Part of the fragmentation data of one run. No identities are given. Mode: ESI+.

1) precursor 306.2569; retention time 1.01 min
Major (> 25 %) at m/z 113.0585 306.2535.
Minor (≤ 25 %) at m/z 58.0711 120.0576 138.0653 138.0809 186.0004 219.1802 289.1403 289.1619.

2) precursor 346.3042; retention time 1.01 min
Major (> 25 %) at m/z 59.0629 115.1221 214.0498 284.0184 302.0319.
Minor (≤ 25 %) at m/z 141.1005 194.0252 242.0033 258.0428 286.2119.

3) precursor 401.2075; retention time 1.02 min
Major (> 25 %) at m/z 59.0625.
Minor (≤ 25 %) at m/z 149.0237 195.0367 239.1344 240.1271 258.1455 289.0632 300.1541 322.2152 341.0878.

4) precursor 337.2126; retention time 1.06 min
Major (> 25 %) at m/z 279.0912 337.2157.
Minor (≤ 25 %) at m/z 59.0634 154.9383 174.9166 201.0413 216.9450 277.0277.

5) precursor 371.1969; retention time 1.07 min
Major (> 25 %) at m/z 59.0624 116.9657 175.0159 195.0377 268.2621 293.1752 315.1326 329.0186 371.1978.
Minor (≤ 25 %) at m/z 271.1537.

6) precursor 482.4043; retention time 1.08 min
Major (> 25 %) at m/z 283.1772 429.3433 447.3454 465.3571 482.4010.
Minor (≤ 25 %) at m/z 133.0855 279.2321 411.3221 426.1014 465.3766.

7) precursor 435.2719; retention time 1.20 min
Major (> 25 %) at m/z 193.0150 305.1404.
Minor (≤ 25 %) at m/z 211.0219 314.9831 323.1451 374.9476 418.3309.

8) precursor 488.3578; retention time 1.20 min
Major (> 25 %) at m/z 359.2072 471.3289 488.3637.
Minor (≤ 25 %) at m/z 89.0625 133.0910 155.1078 165.0945 233.1869 277.2199 428.1917.

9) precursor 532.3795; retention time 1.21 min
Major (> 25 %) at m/z 473.2052 532.3838.
Minor (≤ 25 %) at m/z 104.1057 133.0853 177.1184 233.1875 403.2387 476.2630 515.3279 515.3676.

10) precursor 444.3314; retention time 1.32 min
Major (> 25 %) at m/z 315.1807 427.3100 444.3276.
Minor (≤ 25 %) at m/z 89.0589 121.0651 133.0874 165.0923 233.1949 277.2190 427.2898.

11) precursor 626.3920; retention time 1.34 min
Major (> 25 %) at m/z 568.3389.
Minor (≤ 25 %) at m/z 184.0733 550.3304.

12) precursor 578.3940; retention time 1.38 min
Major (> 25 %) at m/z 520.3396.
Minor (≤ 25 %) at m/z 184.0735 502.3292 578.3926.

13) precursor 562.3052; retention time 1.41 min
Major (> 25 %) at m/z 562.3066.
Minor (≤ 25 %) at m/z 104.1060 146.9789 483.2579 503.2238 504.3082 507.2521 542.3013 542.3397 558.2957.

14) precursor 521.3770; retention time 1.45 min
Major (> 25 %) at m/z 184.0738 185.0768 503.3332.
Minor (≤ 25 %) at m/z 86.0977 104.1081 105.1110 125.0002 338.2775 519.6765.

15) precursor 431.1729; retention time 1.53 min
Major (> 25 %) at m/z 431.1759.
Minor (≤ 25 %) at m/z 116.9686 195.0356 223.0501 237.0843 251.1897 273.1782 311.2174 329.2258 375.1139.

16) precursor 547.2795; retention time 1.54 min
Major (> 25 %) at m/z 184.0733 547.2803.
Minor (≤ 25 %) at m/z 59.0625 104.1077 124.9995 185.0756 404.2402 529.3477 530.3739.

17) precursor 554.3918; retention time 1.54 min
Major (> 25 %) at m/z 184.0734 496.3388.
Minor (≤ 25 %) at m/z 554.3920.

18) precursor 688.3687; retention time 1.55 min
Major (> 25 %) at m/z 494.3347 505.3552 520.3350 584.3001 629.3607 646.3862.
Minor (≤ 25 %) at m/z 184.0734 546.3676 628.3782 653.4614.

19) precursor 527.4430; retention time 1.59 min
Major (> 25 %) at m/z 527.4405.
Minor (≤ 25 %) at m/z 59.0633 133.0858 184.0780 195.0360 327.2019 328.2060 478.3345 502.3249 510.4117.

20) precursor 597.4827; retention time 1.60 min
Major (> 25 %) at m/z 597.4811.
Minor (≤ 25 %) at m/z 59.0630 104.1083 195.0366 285.0182 478.2812 496.3652 518.3091 535.2881 535.3136.

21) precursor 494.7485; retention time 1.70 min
Major (> 25 %) at m/z 184.0753 435.1751.
Minor (≤ 25 %) at m/z 104.1080 124.9958 229.0017 237.1775 476.3273 477.2251.

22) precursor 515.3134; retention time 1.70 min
Major (> 25 %) at m/z 515.3145.
Minor (≤ 25 %) at m/z 104.1075 162.9463 313.2735 419.1923 419.2534 431.1911 478.2597 478.3283 485.7757.

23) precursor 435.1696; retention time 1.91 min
Major (> 25 %) at m/z 183.0414 229.0023 435.1727.
Minor (≤ 25 %) at m/z 83.0484 117.0090 147.0187 159.0189 165.0301 379.1093 417.1573.

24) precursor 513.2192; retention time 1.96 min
Major (> 25 %) at m/z 457.1523 513.2242.
Minor (≤ 25 %) at m/z 232.9835 250.9946 319.1938.

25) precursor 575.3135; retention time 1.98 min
Major (> 25 %) at m/z 575.3143.
Minor (≤ 25 %) at m/z 59.0615 184.0724 279.2335 295.0049 515.2214 517.3740 557.4587 557.4838 573.4562.

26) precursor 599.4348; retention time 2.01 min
Major (> 25 %) at m/z 319.1955 599.4369.
Minor (≤ 25 %) at m/z 337.2055.

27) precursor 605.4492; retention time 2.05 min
Major (> 25 %) at m/z 325.2132.
Minor (≤ 25 %) at m/z 195.0364 217.0169 411.0422 545.2589 547.3716 605.4571.

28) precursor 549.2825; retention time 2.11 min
Major (> 25 %) at m/z 59.0627 104.1075 184.0732 490.2424 531.3646.
Minor (≤ 25 %) at m/z 105.1109 185.0768 195.0362 435.1723 489.2375.

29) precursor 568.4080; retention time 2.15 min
Major (> 25 %) at m/z 510.3566.
Minor (≤ 25 %) at m/z 184.0738 374.3045 492.3447 568.4080.

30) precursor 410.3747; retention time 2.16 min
Major (> 25 %) at m/z 59.0626 410.3764.
Minor (≤ 25 %) at m/z 149.0233 352.3191 393.2295.

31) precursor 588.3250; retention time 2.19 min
Major (> 25 %) at m/z 433.1557 588.3226.
Minor (≤ 25 %) at m/z 100.1127 321.0319 377.0934.

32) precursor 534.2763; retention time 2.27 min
Major (> 25 %) at m/z 433.1541 534.2767.
Minor (≤ 25 %) at m/z 244.9960 321.0318 377.0919 475.2685 489.2234.

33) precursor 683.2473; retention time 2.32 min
Major (> 25 %) at m/z 427.0144 683.2542.
Minor (≤ 25 %) at m/z 195.0367 232.9834 324.9095 342.9176 445.0253 623.4355.

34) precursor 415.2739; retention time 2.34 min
Major (> 25 %) at m/z 295.1956 313.2068.
Minor (≤ 25 %) at m/z 355.2173 373.2288.

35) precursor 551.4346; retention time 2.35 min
Major (> 25 %) at m/z 295.1952 313.2061 551.4361.
Minor (≤ 25 %) at m/z 294.9968 491.2244.

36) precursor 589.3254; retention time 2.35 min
Major (> 25 %) at m/z 589.3245.
Minor (≤ 25 %) at m/z 59.0617 281.2502 282.2428 300.2679 318.2817 395.0786 489.3433 531.3306 572.4977.

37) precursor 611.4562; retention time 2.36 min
Major (> 25 %) at m/z 295.1949 313.2086 551.4352.
Minor (≤ 25 %) at m/z 355.2192 558.4586 569.4517 576.4750 594.4847 611.4634.

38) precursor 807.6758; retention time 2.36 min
Major (> 25 %) at m/z 295.1941 551.4340 807.6829.
Minor (≤ 25 %) at m/z 313.2079 489.2269 490.2164 491.2301 569.4590 613.4297 747.4435.

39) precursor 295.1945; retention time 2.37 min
Major (> 25 %) at m/z 295.1937.
Minor (≤ 25 %) at m/z 56.9691 96.9973 116.9678 134.9770 195.0352 221.1203 225.1224 237.0857 237.1436.

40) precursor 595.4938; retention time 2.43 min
Major (> 25 %) at m/z 401.1956 559.4705 577.4832 595.4897.
Minor (≤ 25 %) at m/z 391.3561 405.3736 435.3486 535.1861 541.4604 560.4758.

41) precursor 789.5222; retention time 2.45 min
Major (> 25 %) at m/z 195.0354 789.5177.
Minor (≤ 25 %) at m/z 116.9671 401.1920 595.2327 595.4343 771.5240.

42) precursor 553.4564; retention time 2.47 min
Major (> 25 %) at m/z 59.0625 553.4547.
Minor (≤ 25 %) at m/z 184.0713 195.0421 456.1364 473.3428 493.2877 512.2010 536.4371.

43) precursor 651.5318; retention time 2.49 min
Major (> 25 %) at m/z 184.0742 651.5313.
Minor (≤ 25 %) at m/z 59.0628 185.0790 311.2473 369.1504 369.1629 593.4014 593.4819 649.3495.

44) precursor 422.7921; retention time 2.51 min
Major (> 25 %) at m/z 184.0732 296.0540 321.2115 323.2258 422.7918.
Minor (≤ 25 %) at m/z 112.9916 192.9620 222.0203 240.0996 339.2286.

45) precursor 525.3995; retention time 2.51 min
Major (> 25 %) at m/z 104.1077 184.0738 185.0769 507.3669.
Minor (≤ 25 %) at m/z 86.0973 105.1108 125.0004 342.3102 523.7000.

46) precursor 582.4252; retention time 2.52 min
Major (> 25 %) at m/z 524.3727.
Minor (≤ 25 %) at m/z 184.0737 506.3630 582.4276.

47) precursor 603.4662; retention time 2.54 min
Major (> 25 %) at m/z 321.2114 603.4688.
Minor (≤ 25 %) at m/z 339.2220.

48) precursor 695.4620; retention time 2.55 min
Major (> 25 %) at m/z 554.3394 695.4669.
Minor (≤ 25 %) at m/z 104.1070 262.0880 546.3641 562.3296 580.5341 635.4554 664.2841.

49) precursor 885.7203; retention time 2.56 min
Major (> 25 %) at m/z 321.2101 603.4678.
Minor (≤ 25 %) at m/z 339.2199 885.7250.

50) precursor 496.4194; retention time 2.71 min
Major (> 25 %) at m/z 184.0746 283.1783 479.3987 496.4254.
Minor (≤ 25 %) at m/z 89.0610 104.1096 133.0864 177.1136 478.3287 478.3513.

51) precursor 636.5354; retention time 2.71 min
Major (> 25 %) at m/z 393.0874 525.1865 581.2487.
Minor (≤ 25 %) at m/z 184.0728 337.0207 469.1180 579.3655 601.4717 636.5417.

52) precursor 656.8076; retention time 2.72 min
Major (> 25 %) at m/z 583.2504 637.3060 639.3120.
Minor (≤ 25 %) at m/z 525.1829 527.1860 581.2420 582.2484 638.3127 640.3163 656.8105.

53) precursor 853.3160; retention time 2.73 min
Major (> 25 %) at m/z 217.0194 659.2853 853.3168.
Minor (≤ 25 %) at m/z 735.2388.

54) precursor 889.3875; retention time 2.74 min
Major (> 25 %) at m/z 195.0367 253.0911 695.3590 889.3875.
Minor (≤ 25 %) at m/z 59.0639 659.2833 695.3942.

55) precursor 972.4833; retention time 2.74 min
Major (> 25 %) at m/z 637.3060.
Minor (≤ 25 %) at m/z 581.2445 654.3289 972.4868.

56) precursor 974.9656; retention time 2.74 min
Major (> 25 %) at m/z 637.3087 659.2881 974.9642.
Minor (≤ 25 %) at m/z 581.2426 639.3064 654.3382.

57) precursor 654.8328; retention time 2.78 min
Major (> 25 %) at m/z 581.2439 637.3061 638.3106.
Minor (≤ 25 %) at m/z 337.0249 393.0877 525.1808 582.2467.

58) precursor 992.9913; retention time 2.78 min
Major (> 25 %) at m/z 637.3066 695.3629.
Minor (≤ 25 %) at m/z 525.1845 581.2430 638.2954 654.3304 654.3512 696.3547 992.9990.

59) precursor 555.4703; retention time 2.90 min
Major (> 25 %) at m/z 555.4738.
Minor (≤ 25 %) at m/z 59.0625 223.0614 224.0671 281.0490 355.0674 356.0691 371.1040 372.1039 538.1644.

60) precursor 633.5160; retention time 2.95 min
Major (> 25 %) at m/z 633.5226.
Minor (≤ 25 %) at m/z 59.0637 195.0367 299.1455 337.2155 353.2005 355.2224 571.1992 615.4000 615.4318.

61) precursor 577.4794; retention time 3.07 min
Major (> 25 %) at m/z 559.4737 577.4791.
Minor (≤ 25 %) at m/z 195.0341 391.3488 405.3769 463.3750 517.2457 523.4507 541.4483 541.4617.

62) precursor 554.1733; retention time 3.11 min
Major (> 25 %) at m/z 355.0700 371.1027.
Minor (≤ 25 %) at m/z 207.0317 223.0628 266.9998 281.0529 297.0777 445.1147 537.1551 554.1719.

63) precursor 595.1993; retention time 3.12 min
Major (> 25 %) at m/z 59.0632 560.4731 578.4851 595.2032.
Minor (≤ 25 %) at m/z 279.2332 405.3633 419.3945 559.4651 577.4715 578.5090.

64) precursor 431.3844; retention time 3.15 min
Major (> 25 %) at m/z 195.0367 237.0825 431.3835.
Minor (≤ 25 %) at m/z 116.9689 173.1323 227.1687 228.1952 244.1902 371.0695 413.3345.

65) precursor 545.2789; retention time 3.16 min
Major (> 25 %) at m/z 229.0039 435.1705 545.2807.
Minor (≤ 25 %) at m/z 152.9827 183.0420 272.0565 379.1086.

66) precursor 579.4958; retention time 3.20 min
Major (> 25 %) at m/z 561.4958 579.4940.
Minor (≤ 25 %) at m/z 59.0630 171.1080 324.3283 385.3769 391.3877 525.4598 543.4722 544.2830.

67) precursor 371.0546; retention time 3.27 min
Major (> 25 %) at m/z 116.9696 195.0360 371.0533.
Minor (≤ 25 %) at m/z 59.0598 59.0661 267.0043 268.2661 329.0065 330.2415 355.0716.

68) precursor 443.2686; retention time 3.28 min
Major (> 25 %) at m/z 309.2098 323.2263 443.2684.
Minor (≤ 25 %) at m/z 327.2210 341.2376 383.2507 401.2544.

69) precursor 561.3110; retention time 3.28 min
Major (> 25 %) at m/z 217.0174.
Minor (≤ 25 %) at m/z 367.2823 519.2933 561.3085.

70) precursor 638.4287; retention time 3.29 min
Major (> 25 %) at m/z 638.4277.
Minor (≤ 25 %) at m/z 59.0626 504.2415 517.2587 518.2590 578.2828 582.2336 582.2536 621.3123 621.4003.

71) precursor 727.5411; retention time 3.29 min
Major (> 25 %) at m/z 667.5174.
Minor (≤ 25 %) at m/z 309.2094 323.2267 341.2380 383.2515 443.2718 607.4977 727.5507.

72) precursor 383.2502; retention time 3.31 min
Major (> 25 %) at m/z 323.2253.
Minor (≤ 25 %) at m/z 341.2351 383.2525.

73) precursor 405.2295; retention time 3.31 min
Major (> 25 %) at m/z 405.2282.
Minor (≤ 25 %) at m/z 59.0635 81.0759 95.0859 195.0380 265.2147 323.2267 345.2187 387.3816.

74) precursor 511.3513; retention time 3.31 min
Major (> 25 %) at m/z 59.0618 511.3550.
Minor (≤ 25 %) at m/z 184.0721 217.0097.

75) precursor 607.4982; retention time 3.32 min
Major (> 25 %) at m/z 323.2256 341.2394 607.4958.
Minor (≤ 25 %) at m/z 549.3395.

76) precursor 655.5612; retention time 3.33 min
Major (> 25 %) at m/z 582.2543 638.3047 655.5628.
Minor (≤ 25 %) at m/z 59.0626 461.3125 526.1742 581.2529 595.2365 597.4595 619.4958.

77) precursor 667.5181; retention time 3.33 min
Major (> 25 %) at m/z 323.2262 607.4979 667.5173.
Minor (≤ 25 %) at m/z 309.2093 327.2247 341.2397 383.2397 383.2602 625.4984.

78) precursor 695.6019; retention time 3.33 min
Major (> 25 %) at m/z 351.3105 695.6087.
Minor (≤ 25 %) at m/z 217.0193 350.3068 411.0506 580.5325 580.5494 635.4520.

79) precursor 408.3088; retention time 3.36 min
Major (> 25 %) at m/z 221.1755 250.1771 266.1714 362.3004 408.3085.
Minor (≤ 25 %) at m/z 81.0198 164.1063 178.1208 206.1497 220.1674.

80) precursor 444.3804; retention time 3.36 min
Major (> 25 %) at m/z 59.0626 444.3792.
Minor (≤ 25 %) at m/z 323.2276 324.2321 384.2591.

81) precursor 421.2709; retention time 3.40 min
Major (> 25 %) at m/z 112.9973 169.0265 421.2688.
Minor (≤ 25 %) at m/z 59.0622 257.0022 275.0037 281.0208 338.9716 344.0634.

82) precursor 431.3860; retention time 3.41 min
Major (> 25 %) at m/z 195.0359 237.0822 431.3839.
Minor (≤ 25 %) at m/z 116.9680 161.0337 193.1590 211.1688 228.1966 244.1928 244.2497.

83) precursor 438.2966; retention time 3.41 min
Major (> 25 %) at m/z 169.0250 421.2728.
Minor (≤ 25 %) at m/z 112.9988 239.1514 421.3571 438.2975.

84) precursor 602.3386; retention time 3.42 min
Major (> 25 %) at m/z 217.0162 221.1725 250.1788 362.3042 408.3065.
Minor (≤ 25 %) at m/z 220.1671 221.1836 266.1753 482.2235 543.2817.

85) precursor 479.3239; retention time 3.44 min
Major (> 25 %) at m/z 59.0623 479.3249.
Minor (≤ 25 %) at m/z 195.0369 314.9786 396.9903.

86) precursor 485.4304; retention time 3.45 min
Major (> 25 %) at m/z 100.1117 324.2309 384.2549 485.4323.
Minor (≤ 25 %) at m/z 195.0337 342.2426 427.0189 443.2494 444.2578 468.3594.

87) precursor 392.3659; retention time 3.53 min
Major (> 25 %) at m/z 59.0621 149.0231 150.0268 256.2624 392.3613.
Minor (≤ 25 %) at m/z 71.0882 163.0761 167.0330 280.1589 375.2100.

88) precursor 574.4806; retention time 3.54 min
Major (> 25 %) at m/z 277.2198 279.2313 539.4525 557.4554 574.4750.
Minor (≤ 25 %) at m/z 373.3164 460.3373 515.3138 521.4463 556.4542.

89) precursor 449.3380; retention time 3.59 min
Major (> 25 %) at m/z 59.0627 449.3347.
Minor (≤ 25 %) at m/z 407.2554.

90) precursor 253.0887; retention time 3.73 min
Major (> 25 %) at m/z 59.0625 116.9681 195.0364.
Minor (≤ 25 %) at m/z 134.9782 253.0910.

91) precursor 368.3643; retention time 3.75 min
Major (> 25 %) at m/z 59.0622 368.3640.
Minor (≤ 25 %) at m/z 149.0224 195.0333 241.1837 307.9854 333.2153 351.2498.

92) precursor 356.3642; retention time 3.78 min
Major (> 25 %) at m/z 59.0621 356.3613.
Minor (≤ 25 %) at m/z 161.0945 235.8996 249.1865 298.3070 339.3343.

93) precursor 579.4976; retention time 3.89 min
Major (> 25 %) at m/z 561.4861 579.4949.
Minor (≤ 25 %) at m/z 293.2456 407.3787 415.3548 419.3527 419.3699 510.2323 525.4681 543.4701.

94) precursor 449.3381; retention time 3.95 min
Major (> 25 %) at m/z 59.0622.
Minor (≤ 25 %) at m/z 116.9685 255.0151.

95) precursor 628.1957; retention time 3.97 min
Major (> 25 %) at m/z 223.0642 355.0703 371.1016 628.1967.
Minor (≤ 25 %) at m/z 266.9987 281.0510 341.0183 429.0901 445.1229 593.1510.

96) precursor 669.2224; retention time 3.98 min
Major (> 25 %) at m/z 669.2203.
Minor (≤ 25 %) at m/z 59.0625 195.0352.

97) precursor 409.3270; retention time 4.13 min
Major (> 25 %) at m/z 149.0230 150.0263 392.2889 409.3274.
Minor (≤ 25 %) at m/z 167.0330 168.0357 279.1572 280.1628.

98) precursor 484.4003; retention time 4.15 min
Major (> 25 %) at m/z 484.3947.
Minor (≤ 25 %) at m/z 59.0581 89.0614 133.0851 139.1134 351.3477 424.3500 467.3564.

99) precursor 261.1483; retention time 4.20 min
Major (> 25 %) at m/z 98.9754 140.0016 158.9961 159.0309 160.0030 201.0258.
Minor (≤ 25 %) at m/z 116.9991 141.0057 160.0325 160.0441.

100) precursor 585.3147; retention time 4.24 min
Major (> 25 %) at m/z 195.0361.
Minor (≤ 25 %) at m/z 116.9676 585.3182.

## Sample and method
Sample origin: Homo sapiens
Sample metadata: material: fasted plasma; clinical group: bipolar disorder (type I); method: positive mode QTOF
Study: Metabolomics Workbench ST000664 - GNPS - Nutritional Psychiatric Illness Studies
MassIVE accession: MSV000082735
